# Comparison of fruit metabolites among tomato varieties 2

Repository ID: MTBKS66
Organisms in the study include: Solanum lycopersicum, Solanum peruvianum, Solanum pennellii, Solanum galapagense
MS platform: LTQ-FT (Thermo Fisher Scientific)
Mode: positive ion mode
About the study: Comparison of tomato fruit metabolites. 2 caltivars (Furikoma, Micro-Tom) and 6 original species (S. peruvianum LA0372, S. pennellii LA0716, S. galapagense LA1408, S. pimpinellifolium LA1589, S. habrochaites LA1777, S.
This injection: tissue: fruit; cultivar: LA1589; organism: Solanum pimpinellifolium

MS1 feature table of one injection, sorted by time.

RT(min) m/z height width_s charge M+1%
40.92 142.098 1.5e4 12 - -
40.92 818.916 1.4e4 63 - -
40.92 1102.663 1.1e4 34 - -
40.92 834.524 9.7e3 11 - -
40.95 198.185 9.7e3 36 - -
40.95 469.348 9.7e3 25 - -
40.98 540.604 1.6e4 30 - -
41.00 309.998 1.9e4 16 - -
41.00 143.118 1.0e4 24 - -
41.13 311.222 2.5e4 10 - -
41.13 788.510 1.4e4 14 - -
41.13 328.249 1.2e4 7 - -
41.16 266.233 2.7e4 11 - -
41.19 377.042 8.5e4 17 - -
41.19 236.184 8.3e4 22 - -
41.19 381.036 2.5e4 18 - -
41.21 480.302 2.0e4 14 - -
41.21 345.282 9.9e3 50 - -
41.24 382.030 1.7e4 46 - -
41.24 810.436 1.0e4 33 - -
41.24 811.402 9.6e3 23 - -
41.27 377.042 8.5e4 16 - -
41.29 169.169 1.1e4 23 - -
41.29 733.558 8.0e3 8 - -
41.29 782.561 6.8e3 15 - -
41.32 308.001 2.0e4 23 - -
41.32 376.022 6.5e3 15 - -
41.35 338.329 9.9e3 15 - -
41.35 810.936 9.6e3 40 - -
41.35 611.275 6.0e3 10 - -
41.38 1140.618 9.9e3 20 - -
41.41 266.233 2.6e4 14 - -
41.43 249.206 2.6e4 42 - -
41.43 309.998 2.2e4 33 - -
41.43 293.211 1.9e4 10 - -
41.43 878.542 1.6e4 22 - -
41.43 946.620 9.9e3 13 - -
41.43 311.995 5.9e3 10 - -
41.43 376.049 5.0e3 20 - -
41.46 746.462 1.6e4 22 - -
41.46 469.348 8.2e3 20 - -
41.49 338.349 3.0e4 7 - -
41.49 1021.598 1.5e4 15 - -
41.49 540.604 1.3e4 32 - -
41.49 683.465 1.3e4 26 - -
41.52 810.382 1.1e4 37 - -
41.54 1038.625 2.9e4 15 - -
41.57 496.341 1.7e4 14 - -
41.57 235.175 7.2e3 50 - -
41.60 1003.587 1.9e4 13 1 72
41.60 338.330 1.2e4 42 - -
41.63 379.040 7.9e4 12 - -
41.63 1039.626 1.7e4 14 - -
41.63 540.939 1.2e4 17 - -
41.63 609.240 6.7e3 19 - -
41.66 675.678 2.1e4 61 - -
41.74 541.282 3.6e4 24 - -
41.77 609.292 3.5e4 206 - -
41.77 810.936 1.2e4 44 - -
41.77 759.590 1.0e4 8 - -
41.80 1101.661 1.9e4 32 - -
41.80 862.548 1.6e4 22 - -
41.80 811.402 1.2e4 8 - -
41.80 239.212 1.1e4 28 - -
41.80 338.318 8.1e3 15 - -
41.85 1118.686 1.3e4 25 - -
41.88 381.036 2.7e4 29 - -
41.88 818.483 2.0e4 14 - -
41.88 1495.803 1.1e4 13 - -
41.94 339.350 1.3e4 53 - -
41.94 683.466 1.1e4 12 - -
41.94 380.042 8.9e3 51 - -
41.97 811.380 7.0e3 12 - -
41.99 308.001 2.1e4 43 - -
41.99 1119.690 8.1e3 12 - -
42.02 266.233 2.8e4 81 - -
42.05 697.482 1.5e4 34 - -
42.08 671.466 1.0e4 17 - -
42.08 379.043 8.9e3 29 - -
42.11 876.607 2.7e4 36 - -
42.11 610.296 1.2e4 75 - -
42.11 142.097 1.0e4 12 - -
42.13 309.998 2.2e4 62 - -
42.16 772.514 1.1e4 7 - -
42.16 1140.618 9.6e3 22 - -
42.19 761.581 9.2e3 50 - -
42.22 1102.659 9.5e3 42 - -
42.25 758.587 2.3e4 151 - -
42.25 311.222 1.5e4 10 - -
42.25 877.610 1.2e4 29 - -
42.25 552.428 1.2e4 22 - -
42.25 295.227 1.0e4 10 - -
42.29 249.206 2.7e4 22 - -
42.29 510.356 1.4e4 22 - -
42.29 142.097 1.2e4 11 - -
42.32 732.555 2.3e4 308 - -
42.35 377.042 8.4e4 31 - -
42.35 829.543 2.1e4 30 - -
42.38 759.557 2.3e4 80 - -
42.38 540.604 1.5e4 34 3 109
42.38 878.515 5.8e3 15 - -
42.41 878.541 4.5e4 24 1 46
42.41 308.001 2.0e4 20 - -
42.41 810.382 1.5e4 20 - -
42.41 142.098 1.2e4 41 - -
42.41 236.181 8.0e3 29 - -
42.41 541.273 7.6e3 13 - -
42.41 1123.603 5.3e3 18 - -
42.44 828.540 5.1e4 28 - -
42.44 811.401 1.2e4 47 - -
42.44 239.212 1.1e4 37 - -
42.47 249.206 2.4e4 28 - -
42.47 788.510 1.2e4 11 - -
42.47 1118.688 1.2e4 45 - -
42.47 338.329 6.8e3 23 - -
42.50 592.450 4.5e4 11 1 37
42.50 143.118 1.0e4 62 - -
42.59 551.426 1.8e4 46 - -
42.59 1123.641 1.6e4 45 - -
42.59 540.604 1.5e4 7 - -
42.59 568.429 1.3e4 60 - -
42.59 376.023 8.1e3 48 - -
42.62 379.030 7.0e3 18 - -
42.65 327.272 1.0e4 35 - -
42.65 380.043 8.3e3 29 - -
42.65 540.932 5.7e3 12 - -
42.65 784.565 4.3e3 10 - -
42.68 338.347 1.4e4 32 - -
42.68 469.348 1.1e4 48 - -
42.74 381.036 2.4e4 39 - -
42.74 804.505 1.7e4 39 - -
42.74 1120.734 1.4e4 21 - -
42.74 540.621 1.2e4 7 - -
42.74 810.883 1.1e4 15 - -
42.77 810.398 2.4e4 79 - -
42.77 394.319 1.2e4 15 - -
42.80 470.358 1.4e4 32 - -
42.82 810.383 9.2e3 11 - -
42.82 271.188 5.6e3 13 - -
42.85 382.030 1.8e4 95 - -
42.88 760.487 8.6e3 11 - -
42.90 1104.618 2.8e4 16 - -
42.90 309.998 2.5e4 87 - -
42.93 879.548 1.1e4 13 - -
42.95 377.042 8.3e4 28 - -
42.95 308.001 2.2e4 47 - -
42.95 771.449 1.3e4 9 - -
42.98 496.353 1.9e4 17 1 47
43.01 820.500 4.1e4 23 1 51
43.01 754.505 1.8e4 30 - -
43.01 1103.707 1.8e4 15 - -
43.01 892.566 1.4e4 8 - -
43.01 759.592 1.2e4 23 - -
43.01 991.676 9.3e3 9 - -
43.01 496.359 7.5e3 11 - -
43.01 1119.691 7.4e3 12 - -
43.08 1118.729 4.9e4 461 - -
43.08 541.282 3.6e4 188 - -
43.08 759.557 2.3e4 45 - -
43.08 551.426 1.0e4 9 - -
43.08 810.436 7.3e3 12 - -
43.11 266.233 2.3e4 8 - -
43.11 810.885 1.2e4 9 - -
43.11 1123.642 9.7e3 12 - -
43.13 236.184 7.5e4 8 - -
43.13 985.580 1.6e4 8 - -
43.13 610.298 7.8e3 9 - -
43.16 523.367 6.6e3 11 - -
43.19 295.227 2.2e4 8 - -
43.24 316.285 1.5e4 8 - -
43.26 811.401 8.7e3 45 - -
43.26 540.623 8.1e3 20 - -
43.29 772.518 1.1e4 13 - -
43.32 522.348 6.9e4 20 1 28
43.32 522.370 1.3e4 15 - -
43.32 299.258 1.1e4 7 - -
43.32 955.596 6.8e3 14 - -
43.35 266.233 2.2e4 43 - -
43.35 610.264 1.2e4 13 - -
43.37 379.039 8.0e4 18 - -
43.37 249.206 2.5e4 35 - -
43.37 470.358 1.2e4 18 - -
43.37 1118.687 9.5e3 63 - -
43.37 956.565 8.7e3 35 - -
43.37 613.502 7.1e3 18 - -
43.37 954.647 6.1e3 15 - -
43.40 381.036 2.4e4 21 - -
43.40 345.283 9.8e3 26 - -
43.40 379.045 5.6e3 15 - -
43.43 776.522 1.4e4 30 - -
43.46 759.605 7.7e3 15 - -
43.46 235.175 7.5e3 16 - -
43.52 308.001 2.4e4 19 - -
43.52 937.565 2.3e4 32 - -
43.52 615.491 2.0e4 37 - -
43.52 540.604 1.7e4 59 - -
43.52 759.592 8.0e3 27 - -
43.55 775.519 2.5e4 37 - -
43.55 791.532 1.2e4 38 - -
43.55 957.067 1.1e4 12 - -
43.55 775.555 1.1e4 39 - -
43.55 611.275 7.6e3 13 - -
43.61 610.296 1.5e4 14 - -
43.61 295.230 1.0e4 13 - -
43.61 540.621 8.5e3 20 - -
43.64 613.472 4.5e4 32 1 46
43.64 903.503 2.5e4 7 - -
43.64 967.569 1.4e4 9 - -
43.64 938.568 1.3e4 39 - -
43.64 954.590 1.2e4 41 - -
43.64 142.098 1.1e4 53 - -
43.64 754.505 9.8e3 34 - -
43.64 469.347 6.9e3 38 - -
43.67 488.273 2.5e4 25 2 62
43.67 613.494 1.4e4 14 - -
43.70 654.512 1.3e4 37 - -
43.73 377.042 8.7e4 58 - -
43.73 1103.708 1.1e4 18 - -
43.73 239.212 1.0e4 38 - -
43.79 381.036 2.5e4 22 - -
43.79 759.557 1.8e4 80 - -
43.79 810.382 1.2e4 27 - -
43.79 143.118 1.1e4 20 - -
43.79 540.956 7.4e3 16 - -
43.82 818.917 1.2e4 18 - -
43.82 541.616 1.0e4 29 - -
43.85 540.938 1.0e4 16 - -
43.85 833.523 9.6e3 13 - -
43.88 707.439 1.4e4 18 - -
43.88 1139.616 8.8e3 58 - -
43.88 376.023 5.1e3 29 - -
43.91 808.574 2.1e4 38 - -
43.94 381.036 2.5e4 15 - -
43.94 830.558 1.2e4 33 - -
43.94 380.043 7.3e3 18 - -
43.97 802.490 1.6e4 39 - -
44.00 772.516 1.3e4 38 - -
44.03 746.500 3.9e4 44 1 41
44.03 327.272 1.2e4 33 - -
44.06 308.001 2.0e4 9 - -
44.06 834.590 1.7e4 37 - -
44.06 1120.732 1.2e4 33 - -
44.06 746.482 9.0e3 13 - -
44.06 379.064 7.7e3 13 - -
44.09 818.415 9.1e3 18 - -
44.12 1022.629 3.2e4 9 - -
44.12 869.492 1.5e4 9 - -
44.15 758.599 6.2e3 35 - -
44.18 953.587 1.4e4 9 - -
44.18 609.244 8.3e3 9 - -
44.18 143.061 7.5e3 13 - -
44.22 308.001 2.1e4 17 - -
44.22 382.030 2.0e4 147 - -
44.22 377.047 9.0e3 39 - -
44.25 860.532 1.2e4 41 - -
44.25 470.358 1.2e4 15 - -
44.31 785.590 1.1e4 19 - -
44.34 309.998 2.3e4 15 - -
44.34 931.603 1.8e4 35 - -
44.34 376.023 1.0e4 8 - -
44.34 236.178 7.6e3 9 - -
44.37 780.574 7.5e4 66 - -
44.37 381.036 2.9e4 49 - -
44.37 943.631 2.5e4 59 - -
44.37 1103.708 1.2e4 33 - -
44.37 942.599 8.8e3 47 - -
44.37 1124.645 8.6e3 48 - -
44.37 810.939 8.2e3 22 - -
44.37 960.598 7.7e3 19 - -
44.37 469.348 7.2e3 66 - -
44.37 833.521 6.9e3 17 - -
44.37 617.535 5.5e3 54 - -
44.40 658.541 1.9e4 50 - -
44.40 960.656 1.6e4 68 - -
44.40 540.604 1.5e4 50 3 73
44.40 327.272 1.2e4 30 - -
44.40 733.559 9.2e3 15 - -
44.40 810.381 9.1e3 37 - -
44.43 758.588 1.2e4 24 - -
44.43 854.488 1.1e4 11 - -
44.43 979.580 8.4e3 33 - -
44.46 1132.743 1.3e4 81 - -
44.49 959.653 4.6e4 70 - -
44.49 266.233 2.1e4 39 - -
44.49 963.607 1.4e4 55 - -
44.49 810.436 7.4e3 17 - -
44.53 942.628 7.1e4 66 - -
44.53 779.551 2.0e4 30 - -
44.53 309.998 1.9e4 20 - -
44.53 249.206 1.8e4 7 - -
44.53 498.274 1.1e4 15 - -
44.53 811.401 9.0e3 9 - -
44.53 235.175 8.1e3 17 - -
44.59 617.503 2.3e4 61 1 49
44.59 707.438 1.3e4 13 - -
44.59 760.488 1.2e4 13 - -
44.65 781.576 2.1e4 64 - -
44.65 311.995 7.5e3 11 - -
44.71 490.288 2.4e4 70 2 86
44.71 266.233 2.1e4 10 - -
44.71 941.597 1.7e4 63 - -
44.71 617.526 1.3e4 33 - -
44.71 599.505 8.4e3 13 - -
44.74 345.282 9.6e3 19 - -
44.74 143.061 6.8e3 18 - -
44.80 249.206 1.8e4 17 - -
44.80 958.619 1.4e4 68 1 59
44.80 325.321 1.1e4 19 - -
44.80 284.295 8.7e3 12 - -
44.83 377.042 8.7e4 69 - -
44.83 610.263 1.2e4 10 - -
44.83 1120.737 1.0e4 21 - -
44.85 802.489 1.5e4 22 - -
44.88 522.348 3.2e4 26 1 29
44.88 759.592 7.0e3 17 - -
44.91 309.998 2.5e4 17 - -
44.91 522.364 1.3e4 20 - -
44.91 780.548 6.8e3 40 - -
44.94 381.036 2.8e4 12 - -
44.94 235.175 9.4e3 14 - -
44.94 618.507 8.3e3 23 - -
44.94 540.621 6.8e3 8 - -
44.96 327.272 1.1e4 27 - -
44.99 308.001 2.7e4 42 - -
44.99 541.616 1.3e4 44 - -
44.99 1101.663 9.6e3 55 - -
44.99 810.452 5.3e3 10 - -
45.02 860.533 2.1e4 26 1 35
45.02 1281.230 9.3e3 17 - -
45.08 1120.733 1.2e4 26 - -
45.08 345.282 1.0e4 23 - -
45.08 733.561 9.5e3 9 - -
45.11 1119.688 8.3e3 12 - -
45.16 969.584 4.3e4 12 1 51
45.16 869.492 1.8e4 7 - -
45.19 266.233 2.2e4 71 - -
45.19 818.415 1.2e4 35 2 68
45.19 379.030 6.7e3 17 - -
45.23 279.159 2.6e4 9 - -
45.23 540.604 1.4e4 58 - -
45.23 1139.615 8.0e3 16 - -
45.25 541.283 2.3e4 23 - -
45.25 309.998 2.3e4 14 - -
45.28 831.561 9.4e3 32 - -
45.28 553.262 8.2e3 9 - -
45.28 380.043 7.9e3 26 - -
45.31 249.206 1.9e4 91 - -
45.31 810.436 9.5e3 42 - -
45.34 142.098 5.2e3 11 - -
45.37 381.036 2.6e4 23 - -
45.37 540.621 8.9e3 25 - -
45.41 957.617 1.7e4 27 1 56
45.41 378.021 6.7e3 25 - -
45.43 470.358 1.6e4 13 - -
45.43 859.543 1.2e4 9 - -
45.43 802.489 5.6e3 7 - -
45.43 758.484 4.8e3 13 - -
45.47 876.572 4.0e4 18 1 57
45.47 841.534 1.2e4 13 - -
45.47 1495.800 1.1e4 18 - -
45.47 545.945 9.8e3 13 - -
45.47 1119.686 9.8e3 25 - -
45.47 716.482 4.6e3 16 - -
45.47 610.305 4.5e3 16 - -
45.50 727.458 1.2e4 9 - -
45.50 1140.619 1.1e4 45 - -
45.50 345.283 9.2e3 16 - -
45.50 876.548 6.9e3 13 - -
45.52 380.042 8.1e3 56 - -
45.55 381.036 2.4e4 16 - -
45.55 830.557 1.6e4 50 - -
45.55 338.342 1.0e4 31 - -
45.55 759.557 9.4e3 33 - -
45.55 239.212 8.8e3 13 - -
45.55 1123.717 7.5e3 16 - -
45.55 609.240 6.1e3 12 - -
45.55 377.047 5.8e3 11 - -
45.58 860.577 1.4e4 23 - -
45.61 541.617 1.1e4 31 - -
45.64 1139.615 9.8e3 36 - -
45.64 862.550 9.8e3 27 - -
45.67 609.292 3.4e4 102 - -
45.67 540.939 1.4e4 45 - -
45.70 308.001 2.7e4 38 - -
45.70 309.998 2.4e4 24 - -
45.70 1103.707 1.1e4 65 - -
45.73 590.428 1.8e4 15 - -
45.73 310.311 1.7e4 22 - -
45.73 539.610 1.4e4 20 - -
45.73 860.533 1.2e4 25 - -
45.76 359.749 1.1e4 13 - -
45.76 215.850 9.3e3 17 - -
45.79 345.282 6.9e3 11 - -
45.83 381.036 2.2e4 9 - -
45.83 753.554 1.9e4 47 1 49
45.83 785.591 8.3e3 18 - -
45.86 425.378 5.3e4 15 - -
45.86 546.401 3.2e4 17 - -
45.86 591.500 1.9e4 40 - -
45.86 269.809 1.0e4 11 - -
